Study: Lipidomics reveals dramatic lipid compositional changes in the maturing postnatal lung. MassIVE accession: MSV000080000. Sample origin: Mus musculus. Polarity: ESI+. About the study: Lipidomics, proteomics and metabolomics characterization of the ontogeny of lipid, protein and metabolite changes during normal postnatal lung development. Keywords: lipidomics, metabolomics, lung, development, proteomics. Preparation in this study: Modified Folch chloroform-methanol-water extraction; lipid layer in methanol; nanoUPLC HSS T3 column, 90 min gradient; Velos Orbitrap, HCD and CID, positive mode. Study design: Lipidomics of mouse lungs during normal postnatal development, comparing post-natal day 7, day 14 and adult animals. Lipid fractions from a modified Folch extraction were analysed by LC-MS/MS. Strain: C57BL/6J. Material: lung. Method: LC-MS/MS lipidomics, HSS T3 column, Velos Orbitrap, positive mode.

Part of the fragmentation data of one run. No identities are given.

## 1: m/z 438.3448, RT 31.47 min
392.319[0.19]; 393.304[1.00]
420.380[0.10]; 421.419[0.07]

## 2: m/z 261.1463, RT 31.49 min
136.001[0.11]; 137.030[0.14]
137.986[0.11]; 139.051[0.11]
140.818[0.15]; 149.135[0.14]
175.103[0.14]; 177.050[0.21]
184.054[0.14]; 201.144[0.30]
202.071[0.44]; 204.087[0.23]
205.185[0.17]; 215.162[0.16]
218.203[0.54]; 233.112[0.51]
243.070[1.00]; 244.015[0.14]

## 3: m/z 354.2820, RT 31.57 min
103.039[1.00]; 175.068[0.64]
336.324[0.07]; 337.271[0.38]

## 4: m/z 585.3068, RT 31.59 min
194.987[0.53]; 397.266[0.17]
436.307[0.17]; 448.106[0.17]
455.307[0.25]; 461.363[0.46]
469.312[0.18]; 511.404[0.22]
523.018[0.30]; 524.289[1.00]
525.296[0.17]; 527.423[0.65]
539.252[0.23]; 540.234[0.22]
541.323[0.38]; 542.387[0.48]
567.444[0.85]; 568.399[0.49]

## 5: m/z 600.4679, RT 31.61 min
250.210[0.09]; 286.294[0.10]
313.294[0.15]; 314.243[0.27]
332.226[1.00]; 453.414[0.21]
502.574[0.27]; 508.863[0.11]
524.346[0.25]; 531.343[0.11]
537.337[0.14]; 539.286[0.11]
540.487[0.13]; 541.484[0.11]
542.388[0.27]; 582.465[0.67]
583.393[0.83]; 590.898[0.09]

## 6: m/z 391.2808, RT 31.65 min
71.098[0.13]; 113.050[0.34]
148.934[0.95]; 166.957[0.16]
261.057[0.24]; 279.065[1.00]

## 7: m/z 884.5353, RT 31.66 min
183.924[0.23]; 483.252[0.86]
509.271[1.00]; 629.794[0.09]
699.757[0.16]; 797.566[0.81]
798.487[0.15]; 810.473[0.08]
824.547[0.09]; 825.512[0.10]
840.378[0.09]; 848.402[0.12]
850.058[0.08]; 854.022[0.10]
866.582[0.73]; 867.524[0.18]
876.069[0.09]; 884.522[0.44]

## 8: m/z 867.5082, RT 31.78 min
293.262[0.12]; 311.271[0.12]
385.365[1.00]; 482.256[0.09]
483.216[0.18]; 505.291[0.11]
506.204[0.08]; 507.249[0.20]
682.658[0.37]; 695.554[0.24]
713.604[0.09]; 769.659[0.13]
775.544[0.10]; 782.566[0.17]
808.584[0.08]; 831.586[0.08]
849.533[0.71]; 850.671[0.09]

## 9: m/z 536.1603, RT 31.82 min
104.106[0.04]; 149.044[0.46]
167.054[0.17]; 221.083[0.11]
223.062[0.09]; 225.041[0.04]
239.093[0.06]; 281.049[0.51]
299.060[1.00]; 326.964[0.04]
341.015[0.06]; 344.974[0.21]
359.026[0.15]; 415.034[0.39]

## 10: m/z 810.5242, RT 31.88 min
183.945[1.00]; 356.100[0.04]
482.355[0.04]; 509.336[0.06]
526.327[0.05]; 584.306[0.04]
608.737[0.05]; 625.486[0.63]
626.451[0.04]; 627.547[0.10]
669.517[0.29]; 712.626[0.05]
725.352[0.05]; 740.586[0.04]
751.599[0.61]; 752.484[0.10]
792.552[0.18]; 793.464[0.15]

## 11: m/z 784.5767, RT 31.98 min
183.992[1.00]; 185.047[0.08]
564.260[0.04]; 599.647[0.18]
643.678[0.12]; 672.344[0.03]
697.521[0.06]; 724.814[0.06]
725.565[0.22]; 726.564[0.07]
766.683[0.09]

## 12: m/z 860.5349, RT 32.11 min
112.090[0.05]; 152.043[0.06]
176.990[0.07]; 184.072[1.00]
207.996[0.22]; 320.905[0.05]
347.199[0.06]; 420.433[0.05]
459.174[0.07]; 483.184[0.29]
485.202[0.18]; 501.198[0.12]
509.201[0.10]; 514.766[0.05]
516.503[0.04]; 608.528[0.05]
701.891[0.05]; 823.040[0.06]

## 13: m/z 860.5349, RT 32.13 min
183.970[0.23]; 459.229[0.59]
483.236[0.43]; 485.261[0.56]
501.193[0.14]; 503.145[0.14]
509.259[0.60]; 510.026[0.10]
675.624[1.00]; 718.518[0.18]
756.689[0.13]; 773.546[0.47]
786.415[0.15]; 800.662[0.12]
801.633[0.36]; 828.688[0.10]
842.724[0.77]; 843.624[0.28]

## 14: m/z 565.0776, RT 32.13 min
116.968[0.11]; 159.998[0.03]
184.074[0.04]; 195.034[1.00]
268.945[0.04]; 295.801[0.03]
310.995[0.12]; 329.005[0.12]
353.041[0.06]; 371.050[0.13]
371.307[0.04]; 445.782[0.03]
456.934[0.03]; 499.574[0.03]
509.702[0.03]

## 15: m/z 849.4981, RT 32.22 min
293.174[0.18]; 311.248[0.15]
385.198[1.00]; 386.065[0.07]
387.270[0.07]; 465.334[0.08]
473.392[0.07]; 485.506[0.07]
664.646[0.08]; 689.559[0.08]
695.573[0.10]; 703.660[0.07]
757.423[0.07]; 775.505[0.22]
789.474[0.07]; 820.411[0.08]
831.543[0.50]; 832.760[0.12]

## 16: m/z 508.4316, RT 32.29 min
161.156[0.21]; 255.226[0.34]
269.175[0.32]; 283.183[0.50]
297.289[0.25]; 325.281[0.25]
340.146[0.19]; 353.308[0.19]
367.364[0.21]; 421.294[0.29]
445.345[0.85]; 447.810[0.19]
449.680[0.35]; 450.731[0.31]
463.405[0.31]; 490.344[1.00]
491.372[0.94]; 500.096[0.23]

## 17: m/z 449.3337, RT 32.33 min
123.044[0.08]; 267.247[0.08]
291.224[0.10]; 313.340[0.19]
338.359[0.08]; 378.328[0.07]
389.114[0.28]; 391.247[0.26]
403.483[0.08]; 404.343[0.31]
407.202[0.07]; 413.306[0.07]
414.335[0.08]; 419.255[0.06]
419.934[0.12]; 431.363[1.00]
432.417[0.26]; 433.186[0.15]

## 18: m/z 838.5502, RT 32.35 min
184.074[0.04]; 337.229[0.24]
359.188[0.16]; 361.392[0.05]
385.361[0.03]; 461.231[0.03]
462.251[0.03]; 483.208[0.04]
484.271[0.06]; 652.622[0.03]
653.570[1.00]; 654.630[0.03]
700.473[0.13]; 764.474[0.05]
779.584[0.13]; 793.459[0.05]
820.622[0.11]

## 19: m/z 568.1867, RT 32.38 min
183.980[0.16]; 184.964[0.03]
355.139[0.04]; 371.038[0.36]
505.584[0.03]; 519.036[1.00]
523.430[0.06]; 549.386[0.62]
550.379[0.32]; 551.255[0.05]

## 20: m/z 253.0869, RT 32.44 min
138.107[0.37]; 154.191[0.03]
168.969[0.04]; 178.211[0.18]
180.135[0.05]; 193.149[0.08]
195.119[0.13]; 196.102[0.67]
197.139[0.04]; 211.044[0.19]
235.154[1.00]; 236.171[0.44]

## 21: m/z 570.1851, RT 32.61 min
285.280[0.26]; 311.316[0.10]
371.159[0.22]; 373.172[0.20]
455.280[0.11]; 478.364[0.15]
499.518[0.09]; 507.410[0.10]
510.488[0.10]; 511.468[0.14]
512.368[0.19]; 521.101[1.00]
525.602[0.11]; 528.209[0.09]
551.502[0.17]; 552.529[0.89]
553.523[0.97]; 561.056[0.12]

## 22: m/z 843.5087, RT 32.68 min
184.086[0.35]; 269.267[0.11]
359.238[0.23]; 361.174[0.30]
385.280[0.28]; 387.286[0.24]
457.253[0.11]; 458.285[0.16]
459.276[0.19]; 505.337[0.23]
506.310[0.45]; 507.308[0.44]
657.838[0.13]; 658.583[0.51]
671.482[0.50]; 745.711[0.13]
807.583[0.11]; 825.526[1.00]

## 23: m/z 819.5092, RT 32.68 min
184.072[1.00]; 185.075[0.13]
311.234[0.04]; 337.271[0.24]
385.270[0.08]; 647.493[0.06]
819.510[0.08]

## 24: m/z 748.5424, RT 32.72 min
183.957[1.00]; 184.839[0.03]
364.260[0.18]; 385.234[0.11]
478.303[0.03]; 496.318[0.08]
607.524[0.03]; 690.587[0.03]
730.474[0.42]

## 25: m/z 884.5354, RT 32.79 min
184.040[0.24]; 579.934[0.23]
600.525[0.27]; 624.648[0.29]
680.419[0.18]; 698.084[0.19]
699.593[0.64]; 732.413[0.31]
797.635[1.00]; 802.535[0.22]
815.343[0.33]; 824.443[0.19]
825.273[0.46]; 826.322[0.62]
840.664[0.24]; 841.413[0.19]
848.656[0.59]; 866.545[0.87]

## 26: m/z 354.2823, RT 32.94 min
103.021[1.00]; 175.031[0.63]
336.184[0.06]; 337.159[0.33]

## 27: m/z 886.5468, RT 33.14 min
104.908[0.04]; 176.990[0.10]
184.072[0.53]; 249.740[0.05]
342.115[0.04]; 360.794[0.05]
368.171[0.05]; 425.428[0.04]
461.203[0.07]; 462.205[0.06]
485.200[0.56]; 503.212[0.21]
509.200[1.00]; 524.903[0.05]
527.211[0.29]; 669.475[0.05]
849.982[0.05]; 854.616[0.04]

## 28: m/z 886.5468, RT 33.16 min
341.332[0.03]; 483.290[0.04]
485.187[0.55]; 503.272[0.09]
509.298[1.00]; 510.418[0.07]
511.282[0.03]; 527.315[0.07]
625.736[0.04]; 626.630[0.24]
701.666[0.10]; 786.601[0.04]
799.481[0.13]; 812.475[0.13]
813.490[0.06]; 827.690[0.10]
868.683[0.07]; 869.544[0.06]

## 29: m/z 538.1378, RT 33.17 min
184.134[0.08]; 281.082[0.05]
282.073[0.04]; 283.032[0.22]
475.488[0.06]; 480.398[0.04]
493.347[0.06]; 502.360[0.04]
504.983[0.32]; 505.800[0.04]
520.385[0.48]; 521.111[1.00]

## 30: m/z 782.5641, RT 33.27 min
183.997[1.00]; 364.315[0.05]
419.220[0.07]; 496.441[0.03]
526.575[0.05]; 544.361[0.35]
597.518[0.03]; 599.520[0.08]
641.508[0.31]; 723.514[0.44]
724.608[0.04]; 764.563[0.12]

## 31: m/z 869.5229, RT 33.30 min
105.071[0.04]; 146.982[0.04]
184.072[1.00]; 185.075[0.09]
207.996[0.08]; 385.271[0.10]
386.279[0.04]; 387.286[0.11]
662.601[0.04]; 697.522[0.03]
869.524[0.19]

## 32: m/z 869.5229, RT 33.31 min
369.313[0.08]; 384.452[0.08]
385.221[0.38]; 386.337[0.15]
387.262[0.55]; 652.409[0.07]
683.720[0.14]; 684.631[1.00]
697.689[0.35]; 715.531[0.08]
753.568[0.08]; 771.634[0.16]
777.489[0.17]; 784.323[0.12]
809.540[0.24]; 810.623[0.43]
851.526[0.52]; 852.526[0.11]

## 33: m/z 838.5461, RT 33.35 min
183.939[0.05]; 311.162[0.16]
385.288[0.19]; 436.057[0.04]
461.169[0.03]; 485.317[0.04]
509.246[0.05]; 510.203[0.04]
651.829[0.05]; 652.713[0.03]
653.553[1.00]; 654.476[0.04]
697.703[0.03]; 764.506[0.04]
778.747[0.04]; 779.657[0.15]
793.633[0.04]; 820.539[0.14]

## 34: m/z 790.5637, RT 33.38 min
183.973[0.04]; 605.559[1.00]
617.505[0.08]; 649.521[0.88]
758.472[0.26]; 772.561[0.03]

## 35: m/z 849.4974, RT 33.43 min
184.055[0.05]; 291.123[0.07]
293.263[0.16]; 311.300[0.09]
385.206[1.00]; 387.348[0.09]
465.281[0.11]; 521.352[0.06]
603.406[0.05]; 621.437[0.11]
629.724[0.05]; 664.647[0.12]
695.525[0.07]; 757.383[0.06]
775.506[0.23]; 790.717[0.09]
831.536[0.57]; 832.552[0.06]

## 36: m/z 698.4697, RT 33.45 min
184.048[1.00]; 557.582[0.07]
600.642[0.04]; 640.536[0.03]
653.388[0.32]; 680.559[0.12]
681.413[0.07]

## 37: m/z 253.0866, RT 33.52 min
138.075[0.25]; 154.118[0.04]
168.996[0.03]; 178.115[0.22]
180.143[0.04]; 193.128[0.08]
194.233[0.07]; 195.082[0.14]
196.117[0.61]; 207.256[0.03]
210.150[0.03]; 211.057[0.22]
235.169[1.00]; 236.142[0.38]

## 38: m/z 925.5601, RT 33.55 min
385.325[0.10]; 523.084[0.07]
541.306[1.00]; 595.299[0.04]
740.655[0.03]; 865.507[0.10]
889.533[0.06]; 895.547[0.03]
907.595[0.41]

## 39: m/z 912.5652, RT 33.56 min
385.235[1.00]; 509.219[0.14]
510.208[0.12]; 528.267[0.03]
838.433[0.04]; 867.467[0.07]

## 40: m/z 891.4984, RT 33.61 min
353.240[0.03]; 386.323[0.04]
407.247[0.12]; 408.214[0.12]
409.302[0.10]; 487.248[0.07]
488.224[0.09]; 489.188[0.14]
505.235[0.93]; 506.225[0.92]
507.217[1.00]; 873.488[0.24]

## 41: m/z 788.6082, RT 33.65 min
184.031[1.00]; 185.042[0.05]
450.405[0.04]; 478.551[0.03]
571.557[0.06]; 603.560[0.87]
617.437[0.09]; 647.607[0.09]
728.531[0.05]; 729.517[0.04]
730.560[0.04]; 745.497[0.04]
770.549[0.15]

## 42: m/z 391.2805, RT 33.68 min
71.098[0.13]; 113.082[0.32]
148.950[1.00]; 166.974[0.19]
247.035[0.05]; 260.983[0.20]
275.113[0.05]; 279.083[0.88]
373.273[0.06]

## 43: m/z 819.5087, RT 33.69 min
95.085[0.04]; 109.100[0.04]
121.100[0.03]; 129.053[0.05]
184.072[1.00]; 185.075[0.10]
269.227[0.06]; 293.223[0.06]
311.234[0.14]; 337.271[0.56]
385.271[0.19]; 483.247[0.04]
573.452[0.03]; 647.497[0.12]
665.506[0.03]; 819.509[0.13]

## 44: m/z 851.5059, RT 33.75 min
311.313[0.22]; 312.258[0.17]
385.205[0.42]; 386.302[0.47]
387.210[1.00]; 465.358[0.21]
546.430[0.15]; 623.451[0.16]
641.556[0.15]; 666.624[0.49]
667.873[0.15]; 697.542[0.35]
763.515[0.16]; 777.473[0.15]
791.438[0.22]; 792.583[0.34]
833.616[0.68]; 834.669[0.21]

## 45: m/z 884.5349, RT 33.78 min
184.200[0.76]; 255.908[0.49]
387.388[0.47]; 467.337[0.46]
524.413[0.42]; 706.648[0.58]
781.427[0.51]; 794.590[0.42]
797.656[0.90]; 798.473[0.39]
821.387[0.44]; 825.574[0.70]
845.315[0.68]; 848.595[0.65]
857.388[0.41]; 866.772[1.00]
867.624[0.51]; 868.734[0.47]

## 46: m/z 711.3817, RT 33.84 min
184.030[0.08]; 198.978[0.67]
343.171[0.10]; 425.389[0.08]
455.311[0.13]; 483.262[0.15]
557.468[0.12]; 587.524[0.31]
600.632[0.08]; 613.580[0.09]
623.816[0.11]; 635.552[0.12]
637.497[0.18]; 652.374[0.15]
653.331[1.00]; 655.579[0.12]
675.448[0.16]; 693.465[0.39]

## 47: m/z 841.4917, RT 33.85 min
95.085[0.05]; 120.965[0.67]
184.072[0.49]; 185.076[0.07]
195.001[0.16]; 337.271[1.00]
351.214[0.07]; 359.252[0.20]
361.271[0.09]; 383.253[0.11]
385.270[0.68]; 407.252[0.90]
425.262[0.05]; 439.214[0.06]
457.228[0.48]; 481.228[0.12]
487.207[0.22]; 505.227[0.86]

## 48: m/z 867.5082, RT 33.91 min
383.281[0.08]; 385.243[0.76]
407.235[0.12]; 409.329[0.09]
481.320[0.44]; 482.250[0.25]
483.292[0.26]; 505.291[0.17]
506.304[0.36]; 507.289[1.00]
681.590[0.08]; 682.662[0.33]
695.596[0.12]; 769.685[0.09]
808.767[0.10]; 842.198[0.08]
849.512[0.75]; 850.601[0.11]

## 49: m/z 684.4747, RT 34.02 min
149.043[0.32]; 155.009[0.15]
167.054[0.07]; 184.071[0.23]
211.034[0.07]; 221.082[0.29]
225.041[0.39]; 239.093[0.25]
281.048[0.11]; 285.008[0.33]
299.059[0.20]; 341.015[0.47]
355.067[0.45]; 359.025[1.00]
360.024[0.19]; 400.985[0.12]
429.085[0.19]; 474.992[0.08]

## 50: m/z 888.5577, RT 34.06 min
361.275[0.42]; 385.188[0.62]
407.287[0.10]; 485.139[0.20]
486.249[0.13]; 487.198[0.26]
504.490[0.08]; 505.173[1.00]
509.222[0.16]; 510.123[0.15]
703.701[0.10]; 801.590[0.13]
814.308[0.19]; 825.394[0.10]
829.597[0.07]; 843.609[0.13]
870.543[0.28]; 871.522[0.42]

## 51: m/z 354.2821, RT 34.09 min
103.046[1.00]; 175.106[0.63]
267.055[0.06]; 336.335[0.11]
337.205[0.36]

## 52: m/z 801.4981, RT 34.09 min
95.085[0.05]; 124.998[0.03]
155.009[0.05]; 184.072[1.00]
185.076[0.07]; 269.223[0.04]
311.234[0.06]; 337.270[0.25]
385.270[0.05]; 573.463[0.04]
727.466[0.04]; 801.498[0.16]

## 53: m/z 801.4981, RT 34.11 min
184.086[0.21]; 311.151[0.09]
337.234[0.65]; 361.296[0.15]
363.255[0.09]; 385.253[0.39]
465.335[0.13]; 573.483[0.09]
647.463[0.12]; 660.478[0.10]
677.585[0.14]; 709.424[0.11]
727.432[0.36]; 742.655[0.10]
743.467[0.15]; 765.642[0.09]
783.577[1.00]; 784.566[0.12]

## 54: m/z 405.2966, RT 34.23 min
99.107[0.38]; 113.130[0.19]
141.136[0.56]; 148.960[0.25]
247.092[1.00]; 261.159[0.52]
265.261[0.10]; 275.101[0.35]
279.243[0.05]; 289.068[0.84]
303.253[0.05]; 307.216[0.13]
344.651[0.05]; 345.331[0.06]
347.326[0.05]; 370.318[0.08]
387.358[0.33]; 388.357[0.19]

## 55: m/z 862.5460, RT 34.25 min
184.005[0.06]; 461.181[0.58]
483.184[0.16]; 485.171[0.41]
487.184[0.16]; 509.158[1.00]
527.244[0.06]; 655.631[0.07]
677.598[0.33]; 721.614[0.05]
771.578[0.23]; 775.512[0.11]
785.683[0.06]; 789.544[0.05]
802.480[0.05]; 803.592[0.15]
804.608[0.10]; 844.920[0.19]

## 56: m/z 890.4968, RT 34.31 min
120.965[0.12]; 176.991[0.06]
184.072[0.19]; 195.001[0.12]
352.215[0.03]; 385.271[0.19]
386.274[0.19]; 407.253[0.17]
408.256[0.16]; 425.264[0.07]
426.266[0.09]; 487.214[0.18]
488.216[0.20]; 505.228[1.00]
506.231[0.92]; 707.518[0.05]
803.543[0.06]; 890.489[0.18]

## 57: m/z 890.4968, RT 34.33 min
361.240[0.07]; 362.298[0.03]
387.242[0.10]; 407.189[0.04]
408.350[0.04]; 487.173[0.09]
488.276[0.10]; 505.225[1.00]
506.283[0.90]; 507.219[0.13]
580.329[0.04]; 705.711[0.07]
803.644[0.05]; 816.296[0.05]
830.337[0.04]; 832.611[0.04]
872.483[0.35]; 873.517[0.07]

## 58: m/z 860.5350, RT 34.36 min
184.034[0.09]; 207.965[0.05]
507.144[0.06]; 575.480[0.05]
596.199[0.04]; 667.687[0.06]
675.583[0.44]; 676.292[0.08]
677.601[0.17]; 762.530[0.08]
773.492[0.14]; 798.517[0.06]
800.449[0.12]; 801.545[1.00]
810.670[0.06]; 817.525[0.06]
842.612[0.21]; 843.542[0.07]

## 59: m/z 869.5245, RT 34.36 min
120.965[0.04]; 146.980[0.04]
184.072[1.00]; 185.075[0.09]
207.997[0.07]; 311.234[0.05]
385.270[0.11]; 387.286[0.11]
697.508[0.04]; 869.528[0.22]

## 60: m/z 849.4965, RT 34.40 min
184.058[0.14]; 293.166[0.19]
295.333[0.09]; 311.197[0.09]
383.242[0.13]; 385.275[1.00]
387.359[0.13]; 465.189[0.12]
521.238[0.12]; 664.696[0.13]
695.572[0.11]; 757.508[0.11]
763.495[0.09]; 775.485[0.15]
789.409[0.17]; 790.515[0.20]
831.458[0.53]; 832.552[0.15]

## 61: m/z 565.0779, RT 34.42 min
104.106[0.48]; 116.967[0.21]
124.999[0.04]; 184.072[1.00]
185.076[0.08]; 186.130[0.04]
195.034[0.85]; 244.136[0.03]
251.106[0.04]; 268.947[0.05]
310.995[0.06]; 329.002[0.06]

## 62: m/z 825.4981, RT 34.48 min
155.009[0.04]; 184.072[1.00]
185.075[0.11]; 311.234[0.06]
361.272[0.05]; 385.270[0.06]
825.502[0.17]

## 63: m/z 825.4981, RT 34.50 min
184.005[0.29]; 293.299[0.06]
311.333[0.12]; 361.302[0.47]
363.343[0.09]; 385.354[0.61]
465.298[0.09]; 497.296[0.05]
579.333[0.08]; 597.501[0.17]
653.580[0.07]; 671.610[0.26]
684.286[0.05]; 733.442[0.12]
751.445[0.22]; 769.483[0.06]
806.889[0.06]; 807.511[1.00]

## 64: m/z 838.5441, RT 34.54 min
184.025[0.13]; 461.275[0.09]
485.208[0.10]; 621.460[0.03]
651.627[0.03]; 653.544[1.00]
764.231[0.03]; 779.620[0.13]
820.624[0.33]

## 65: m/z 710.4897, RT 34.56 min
198.955[0.98]; 301.212[0.20]
320.165[0.24]; 373.293[0.20]
423.458[0.26]; 445.328[0.21]
455.199[0.46]; 535.671[0.19]
557.677[0.29]; 582.039[0.24]
601.642[0.24]; 633.598[0.20]
634.567[0.37]; 647.547[0.57]
652.414[0.22]; 665.511[0.31]
692.465[1.00]; 693.581[0.60]

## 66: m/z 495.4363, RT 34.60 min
123.092[0.08]; 137.170[0.07]
139.047[0.02]; 151.168[0.04]
165.158[0.06]; 183.095[0.40]
184.069[0.08]; 211.210[0.04]
239.171[0.44]; 240.207[0.02]
435.340[0.03]; 436.381[0.02]
437.267[0.03]; 439.217[0.02]
452.945[0.02]; 477.288[0.21]
478.368[0.30]; 495.432[1.00]

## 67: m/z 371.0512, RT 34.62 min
129.032[0.08]; 147.090[0.08]
194.982[0.19]; 241.125[0.14]
259.146[0.31]; 268.977[0.05]
295.005[0.14]; 311.090[0.11]
313.095[0.04]; 328.954[1.00]
353.132[0.26]; 355.052[0.18]

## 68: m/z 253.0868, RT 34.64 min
138.073[0.30]; 139.113[0.04]
153.199[0.03]; 154.144[0.04]
169.067[0.03]; 174.974[0.04]
178.109[0.22]; 193.168[0.06]
195.042[0.16]; 196.141[0.61]
197.042[0.04]; 211.002[0.26]
217.223[0.05]; 225.137[0.04]
235.147[1.00]; 236.130[0.35]

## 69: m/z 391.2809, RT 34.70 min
71.077[0.12]; 113.048[0.33]
148.974[0.99]; 166.929[0.23]
261.062[0.19]; 279.042[1.00]
373.302[0.05]

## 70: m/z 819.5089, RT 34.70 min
95.085[0.03]; 98.984[0.03]
120.965[0.09]; 184.072[1.00]
185.076[0.11]; 269.222[0.03]
311.235[0.11]; 337.271[0.36]
338.273[0.04]; 385.271[0.10]
483.238[0.05]; 573.464[0.03]
636.466[0.04]; 647.498[0.07]
665.497[0.03]; 819.510[0.13]

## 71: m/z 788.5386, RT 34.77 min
184.008[0.97]; 185.178[0.03]
435.252[0.04]; 437.318[0.03]
461.197[0.04]; 571.566[0.16]
603.629[1.00]; 617.505[0.17]
647.516[0.13]; 728.572[0.04]
729.553[0.08]; 770.451[0.14]

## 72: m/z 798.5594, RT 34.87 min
184.020[1.00]; 613.439[0.03]
657.668[0.12]; 737.767[0.04]
738.587[0.07]; 739.553[0.08]
740.541[0.03]; 780.578[0.49]
781.517[0.11]; 798.558[0.09]

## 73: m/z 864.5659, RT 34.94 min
337.219[1.00]; 385.220[1.00]
461.134[0.11]; 462.248[0.08]
509.248[0.11]; 510.179[0.19]
511.180[0.06]; 528.285[0.06]
647.513[0.05]; 790.452[0.08]
801.522[0.07]; 819.512[0.14]
846.583[0.10]

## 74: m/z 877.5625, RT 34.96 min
463.410[0.05]; 493.341[0.32]
523.376[0.08]; 541.308[1.00]
542.295[0.05]; 572.516[0.23]
574.314[0.06]; 578.652[0.09]
604.670[0.08]; 692.696[0.08]
787.403[0.06]; 790.417[0.09]
817.350[0.24]; 818.364[0.12]
819.825[0.08]; 847.387[0.16]
859.452[0.78]; 860.783[0.09]
